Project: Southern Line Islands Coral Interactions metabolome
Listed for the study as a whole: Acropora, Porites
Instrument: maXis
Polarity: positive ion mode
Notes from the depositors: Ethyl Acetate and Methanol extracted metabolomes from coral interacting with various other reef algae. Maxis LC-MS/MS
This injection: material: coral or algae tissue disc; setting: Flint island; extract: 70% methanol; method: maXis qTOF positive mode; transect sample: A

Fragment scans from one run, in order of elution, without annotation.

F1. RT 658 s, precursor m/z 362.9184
HIGH (>30%) at m/z 158.966,226.954,361.161,361.232,361.272.
MID (5-30%) at m/z 118.864,123.047,149.057,158.998,179.100,191.182,193.086,221.150,223.090,231.171,233.100,236.763,249.176,263.763,273.152,275.149,289.214,301.255,303.159,303.189,312.996,319.203,339.313,343.138,344.292,345.201,346.212,347.222,360.273,361.112.

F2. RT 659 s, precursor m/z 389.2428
HIGH (>30%) at m/z 188.981,190.060,193.080,193.118,195.097,218.211,233.853,247.181,323.268,330.205,333.192,341.193,352.767,371.215,373.224,387.238.
MID (5-30%) at m/z 133.963,153.051,161.141,186.203,226.129,230.859,237.146,263.084,263.154,276.821,277.143,288.804,305.783,323.150,331.222,343.225,347.241,358.808,374.189,387.185.

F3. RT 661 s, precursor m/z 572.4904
HIGH (>30%) at m/z 135.045,179.066,181.051,222.088,228.234,229.191,241.118,242.924,248.126,253.107,271.160,277.138,305.177,315.145,318.209,321.209,329.665,411.279,420.317,457.393,474.254,475.416,488.406,504.508,515.390,516.412,528.444,535.242,554.438,569.335,569.375,569.490,570.050,570.366,570.488,570.877.

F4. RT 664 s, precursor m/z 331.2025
HIGH (>30%) at m/z 331.207.
MID (5-30%) at m/z 107.086,120.087,121.072,125.098,129.993,147.065,153.093,179.110,184.108,185.083,192.035,193.088,207.135,227.163,231.082,236.040,240.272,252.763,263.116,271.132,272.162,273.121,273.177,275.128,275.167,291.703,311.236,329.178,329.207.
LOW (<5%) at m/z 203.142.

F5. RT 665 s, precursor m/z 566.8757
HIGH (>30%) at m/z 158.966,226.951.
MID (5-30%) at m/z 109.104,123.042,158.130,160.017,161.092,168.042,227.955,230.933,239.104,240.266,261.143,270.328,282.308,295.159,311.312,381.441,397.248,433.284,502.480,513.372,523.282,525.209,525.848,563.142,563.373,563.794,564.372,564.433,565.367.
LOW (<5%) at m/z 254.283,255.284,332.301,335.294,521.362.

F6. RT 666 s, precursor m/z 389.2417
HIGH (>30%) at m/z 389.246.
MID (5-30%) at m/z 91.056,93.069,103.956,105.074,117.119,124.122,134.096,138.832,148.097,149.019,166.089,178.987,188.983,229.103,229.288,233.107,247.170,257.042,266.195,267.134,273.137,285.174,289.117,290.177,293.128,303.146,327.212,329.130,329.163,332.181,333.197,341.198,350.161,387.225,387.295.

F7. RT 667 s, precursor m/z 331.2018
HIGH (>30%) at m/z 97.068,105.071,133.079,134.036,154.120,170.169,189.004,215.084,216.968,229.115,233.091,244.782,250.151,261.110,262.108,263.128,269.282,270.180,273.149,301.142,312.046,327.341,329.189,329.245.
MID (5-30%) at m/z 240.278.

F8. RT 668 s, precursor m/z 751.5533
HIGH (>30%) at m/z 226.951,494.566,751.563.
MID (5-30%) at m/z 137.102,158.965,186.129,193.123,216.928,218.910,239.135,281.102,293.240,321.833,322.135,325.055,333.132,337.166,353.206,361.231,368.901,396.194,434.919,438.796,495.564,496.566,536.573,583.500,615.461,618.467,660.627,685.424,686.429,709.369,710.391,715.962,749.595.

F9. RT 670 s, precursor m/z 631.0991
HIGH (>30%) at m/z 226.951,629.538.
MID (5-30%) at m/z 117.089,131.160,141.093,153.051,158.962,172.123,192.157,213.009,225.083,245.036,264.199,266.134,269.205,287.129,289.142,294.959,307.055,317.171,325.050,362.932,376.318,391.161,391.346,395.253,541.530,542.549,563.306,567.550,627.529,628.591,628.630,629.405,629.440,629.474.

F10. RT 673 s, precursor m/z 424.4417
HIGH (>30%) at m/z 90.979,98.980,107.101,158.965,161.062,161.113,172.169,172.209,179.022,200.203,201.042,223.095,224.098,228.231,229.234,253.130,255.119,256.267,257.270,270.313,295.163,296.327,297.332,298.084,299.309,309.329,319.159,323.118,347.244,385.172,389.261,404.250,422.242,422.300,422.353,422.432.

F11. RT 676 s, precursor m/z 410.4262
HIGH (>30%) at m/z 111.084,158.157,185.107,186.191,191.104,235.200,281.123,343.225,379.199,408.260.
MID (5-30%) at m/z 109.099,121.059,125.055,134.013,137.058,159.158,187.035,193.077,205.038,221.117,223.092,250.181,263.158,277.176,285.108,286.306,290.141,296.153,309.182,315.175,340.152,341.159,350.374,353.189,366.204,370.081.

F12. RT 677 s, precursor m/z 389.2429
HIGH (>30%) at m/z 114.096,181.143,193.041,217.107,222.113,223.063,230.092,253.147,319.188,331.188,333.186,387.240.
MID (5-30%) at m/z 103.013,133.970,138.102,145.093,149.023,161.138,193.080,193.124,212.133,221.165,223.102,223.146,237.125,243.049,252.979,254.936,279.118,287.136,303.231,304.133,319.135,332.677,337.929,341.197.

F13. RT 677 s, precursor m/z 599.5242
HIGH (>30%) at m/z 127.109,135.004,140.956,151.044,158.962,181.076,216.097,226.954,227.091,235.137,237.113,242.228,291.113,293.178,315.826,319.231,330.249,338.174,366.240,375.172,394.159,405.249,421.218,431.430,463.319,466.284,491.334,491.378,494.551,501.373,512.374,526.317,533.607,558.565,597.436,597.518.

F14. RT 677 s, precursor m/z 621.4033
HIGH (>30%) at m/z 109.108,130.164,137.105,158.969,193.086,200.950,209.227,226.959,234.118,265.139,279.162,311.288,319.064,335.194,347.286,349.169,368.384,383.211,389.188,452.218,487.978,501.306,501.422,506.306,521.393,531.311,539.379,549.359,551.156,598.636,606.654,617.527,618.328,618.467,619.403,619.475.

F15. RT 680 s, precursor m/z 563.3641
HIGH (>30%) at m/z 158.961,226.952,561.357.
MID (5-30%) at m/z 133.090,193.087,199.096,205.160,223.100,261.137,282.310,289.215,293.152,296.336,313.110,362.927,365.217,380.245,386.210,393.212,405.330,417.412,431.349,432.366,473.432,493.340,502.395,503.310,505.326,520.571,525.337,533.337,554.035,561.419,561.453,561.570,561.707.

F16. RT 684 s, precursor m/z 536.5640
HIGH (>30%) at m/z 123.043,132.983,169.164,194.201,223.103,240.270,254.282,268.305,282.320,298.315,298.910,319.237,329.142,334.188,353.769,389.210,421.290,447.341,492.472,495.258,496.269,506.569,518.655,520.553,533.339,533.420,534.559.
MID (5-30%) at m/z 123.062,149.022,195.054,261.148,283.320,350.155,379.258,485.263,500.316.

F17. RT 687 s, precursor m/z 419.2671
HIGH (>30%) at m/z 123.118,127.040,153.047,161.130,175.107,207.136,218.088,221.078,228.115,234.118,235.127,249.143,281.133,291.112,293.130,299.168,307.152,307.222,327.192,331.258,335.229,357.206,359.227,359.264,373.277,375.245,412.100,412.149,416.427,416.471,417.150,417.192,417.230,417.263,417.298,417.382.

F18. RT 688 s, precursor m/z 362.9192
HIGH (>30%) at m/z 158.964,226.950,361.227,361.270.
MID (5-30%) at m/z 92.979,97.914,123.036,141.124,157.048,161.060,165.170,191.068,200.081,219.032,220.097,221.084,221.111,223.107,246.196,260.170,261.154,267.138,279.114,293.128,293.180,295.119,297.195,302.254,317.244,319.216,324.088,335.236,360.203,360.265,361.166,361.361.

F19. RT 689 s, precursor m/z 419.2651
HIGH (>30%) at m/z 90.984,118.047,123.049,123.089,132.992,137.056,149.131,151.099,158.965,193.121,199.091,208.139,215.126,223.125,237.149,249.096,255.180,258.177,279.141,291.122,291.166,292.129,303.150,305.163,307.223,318.103,353.226,359.249,361.232,389.241,401.239,417.215,417.255,417.284,417.362,417.423.

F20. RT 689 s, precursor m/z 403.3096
HIGH (>30%) at m/z 113.058,123.118,124.089,125.060,152.072,153.048,155.106,157.081,163.110,179.101,182.113,207.175,210.189,215.123,265.144,289.125,312.315,313.199,331.209,333.195,343.182,343.269,345.147,345.202,345.229,347.181,347.278,359.150,359.240,362.174,363.277,367.157,387.222,388.225,401.249,401.296.

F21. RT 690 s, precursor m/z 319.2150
HIGH (>30%) at m/z 109.104,123.075,135.107,145.995,165.083,172.125,192.176,218.084,260.199,261.150,317.189,319.217.
MID (5-30%) at m/z 131.094,203.107,264.179,275.157,283.939.

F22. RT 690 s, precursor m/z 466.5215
HIGH (>30%) at m/z 116.049,123.126,124.051,125.024,129.982,135.077,157.080,158.962,161.069,165.055,177.089,187.113,191.027,207.072,221.075,223.098,226.173,235.136,254.284,261.076,281.136,295.154,314.344,316.132,335.199,337.164,349.279,386.238,401.279,463.291,464.297,464.330.
MID (5-30%) at m/z 111.004,128.033,134.096,251.167.

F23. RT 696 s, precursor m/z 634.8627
HIGH (>30%) at m/z 226.950.
MID (5-30%) at m/z 101.062,123.117,140.117,158.963,159.972,172.111,174.104,193.081,215.069,227.952,259.024,289.252,290.095,299.014,305.210,321.176,339.361,351.233,362.926,363.203,363.920,428.351,429.097,429.225,431.343,439.150,456.911,457.489,548.430,606.452,631.498,631.524,631.967,632.398,632.626.

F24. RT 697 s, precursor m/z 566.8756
HIGH (>30%) at m/z 158.963,226.952,564.377.
MID (5-30%) at m/z 90.979,130.161,172.092,176.977,209.085,219.026,222.968,227.957,254.286,267.269,270.320,283.263,294.925,305.247,331.222,375.191,405.136,429.258,429.353,435.268,487.542,497.170,523.554,524.347,527.422,527.820,532.931,548.579,563.367,563.854,564.603,564.823,565.375.

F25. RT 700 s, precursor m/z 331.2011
HIGH (>30%) at m/z 106.063,123.038,131.961,143.071,184.114,188.103,240.285,245.125,261.108,273.171,275.167,281.139,287.161,289.161,307.060,309.223.
MID (5-30%) at m/z 118.060,121.100,240.260,263.132.

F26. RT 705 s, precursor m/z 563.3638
HIGH (>30%) at m/z 158.964,226.951,561.332,561.423.
MID (5-30%) at m/z 113.022,139.074,177.130,226.260,227.956,240.266,243.949,278.197,279.333,282.316,292.236,295.159,297.304,304.232,305.803,378.664,385.292,391.140,418.255,419.309,422.868,441.390,448.355,490.313,491.349,501.491,506.245,506.361,515.323,560.363,560.581,561.504.

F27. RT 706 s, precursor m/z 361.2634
HIGH (>30%) at m/z 158.964,195.793,305.228.
MID (5-30%) at m/z 90.975,123.055,125.108,165.128,176.968,188.991,203.095,224.151,226.952,233.079,234.083,251.125,253.208,276.166,291.121,295.111,301.159,303.146,303.235,313.199,314.185,314.965,317.208,319.125,341.198,343.275,359.198,359.240,359.368.
LOW (<5%) at m/z 221.113.

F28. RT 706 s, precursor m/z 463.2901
HIGH (>30%) at m/z 463.297.
MID (5-30%) at m/z 130.154,137.055,141.057,158.963,179.107,181.077,193.087,199.838,209.194,221.110,223.097,232.129,233.149,252.129,263.110,264.162,277.178,279.153,314.195,322.341,329.105,330.200,331.205,335.177,345.191,379.209,389.248,399.182,401.331,417.355,460.312,461.252,461.290,461.298,461.332.

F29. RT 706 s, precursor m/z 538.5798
HIGH (>30%) at m/z 226.950,254.283,256.263,282.308,283.325,479.295,483.526,536.578.
MID (5-30%) at m/z 128.951,132.987,163.111,178.127,181.077,205.117,216.136,257.253,270.303,282.274,284.301,291.161,327.197,351.178,399.298,401.189,403.309,426.069,447.289,456.223,471.302,492.531,494.273,507.790,522.590,524.398,535.345,535.596.

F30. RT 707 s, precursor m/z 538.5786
HIGH (>30%) at m/z 200.948,226.952,248.110,254.281,270.309,282.314,283.148,284.288,345.229,425.339,492.551,495.263,520.579,535.607,536.200,536.565,536.606.
MID (5-30%) at m/z 191.024,198.956,205.120,251.145,272.207,286.309,293.138,307.217,333.205,335.195,339.172,452.249,467.258,493.558,496.254,497.274,503.525,519.424,536.354.

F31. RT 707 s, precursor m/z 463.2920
HIGH (>30%) at m/z 235.133,461.275,461.356,463.298.
MID (5-30%) at m/z 123.040,150.063,186.084,189.084,195.128,205.123,207.132,241.106,245.156,247.201,268.140,281.155,293.131,299.222,321.202,322.173,375.205,389.246,389.346,397.098,401.301,403.213,403.248,403.274,421.236,423.989,443.346,445.363,460.342,461.146,461.223,461.318.

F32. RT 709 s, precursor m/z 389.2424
HIGH (>30%) at m/z 387.230.
MID (5-30%) at m/z 105.128,111.077,113.068,122.099,124.082,133.058,165.055,178.984,179.133,182.852,186.020,191.079,203.109,205.114,221.107,235.108,248.784,251.132,266.068,276.119,277.198,289.171,292.168,304.189,321.120,322.141,325.170,325.202,329.220,332.188,341.185,355.177,371.225,386.195,387.269.

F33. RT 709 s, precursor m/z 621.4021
HIGH (>30%) at m/z 130.163,207.072,216.920,226.952,395.323,520.578,550.359,619.350,619.406,619.500,621.411.
MID (5-30%) at m/z 123.042,152.898,203.152,219.208,311.137,325.163,343.127,347.158,351.186,352.907,366.912,371.152,379.240,404.233,409.283,420.162,449.248,493.420,505.519,506.777,509.541,545.341,558.443,618.413,619.897.

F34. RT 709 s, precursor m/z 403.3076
HIGH (>30%) at m/z 134.103,153.090,173.014,183.003,185.117,186.047,188.917,193.084,227.084,233.116,237.135,256.057,263.170,288.160,294.920,307.189,308.202,311.189,318.205,328.181,331.217,339.142,345.151,345.184,345.225,346.224,359.209,383.230,386.199,387.255,389.220,394.290,401.232,401.261,401.301,401.333.

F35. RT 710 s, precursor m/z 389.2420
HIGH (>30%) at m/z 107.088,111.078,112.051,150.030,150.052,153.046,165.088,167.071,174.126,178.991,179.070,181.081,188.981,191.107,193.046,195.143,215.009,220.109,228.181,231.840,233.145,239.845,261.106,276.117,305.860,326.012,331.192,333.209,342.204,346.196,370.200,373.274,374.128,386.377,387.195,387.241.

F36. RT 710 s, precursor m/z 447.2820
HIGH (>30%) at m/z 140.156,158.964,176.067,181.051,193.086,235.135,249.140,391.243,399.237,431.301,445.217,445.359.
MID (5-30%) at m/z 129.984,149.093,165.168,172.123,189.984,190.983,192.118,248.102,253.102,259.025,267.132,290.182,319.175,327.228,333.273,337.138,345.234,349.232,362.232,381.230,387.250,389.218,402.089,444.303.

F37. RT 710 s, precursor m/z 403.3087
HIGH (>30%) at m/z 122.106,158.960,165.086,191.074,191.138,198.991,209.082,221.114,231.101,235.097,245.148,252.124,259.096,261.032,263.126,283.264,286.114,288.168,301.154,301.209,317.171,317.202,317.249,319.234,331.207,331.262,340.318,345.278,347.248,357.200,359.279,360.219,401.159,401.254,401.288,401.335.

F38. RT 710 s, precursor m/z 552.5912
HIGH (>30%) at m/z 226.253,254.285,282.317,464.520,492.549,493.561,550.357,550.589,550.619.
MID (5-30%) at m/z 115.114,137.130,139.074,165.093,191.063,224.101,226.950,240.271,249.144,255.053,256.282,263.161,267.129,269.301,269.329,307.156,324.124,353.410,384.236,391.247,441.258,482.525,487.411,493.604,507.566,520.586,534.562.

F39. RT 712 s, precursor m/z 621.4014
HIGH (>30%) at m/z 155.102,158.981,200.953,205.045,207.133,209.115,214.981,216.941,226.953,259.129,259.912,261.158,263.188,269.245,279.159,281.962,283.321,305.175,347.224,349.192,353.166,353.202,367.147,375.246,457.346,471.232,490.298,501.311,522.225,522.562,559.482,561.424,619.334,619.393,619.432,619.600.

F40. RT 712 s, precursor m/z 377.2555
HIGH (>30%) at m/z 95.050,107.085,107.970,109.102,161.055,174.132,188.107,193.102,205.087,240.249,241.040,257.230,261.103,266.135,289.136,289.170,317.211,319.182,331.259,361.203,375.207,375.242,375.385.
MID (5-30%) at m/z 87.043,179.068,227.164,231.132,237.111,239.158,260.136,263.156,303.117,304.261,310.171,358.326,361.165.
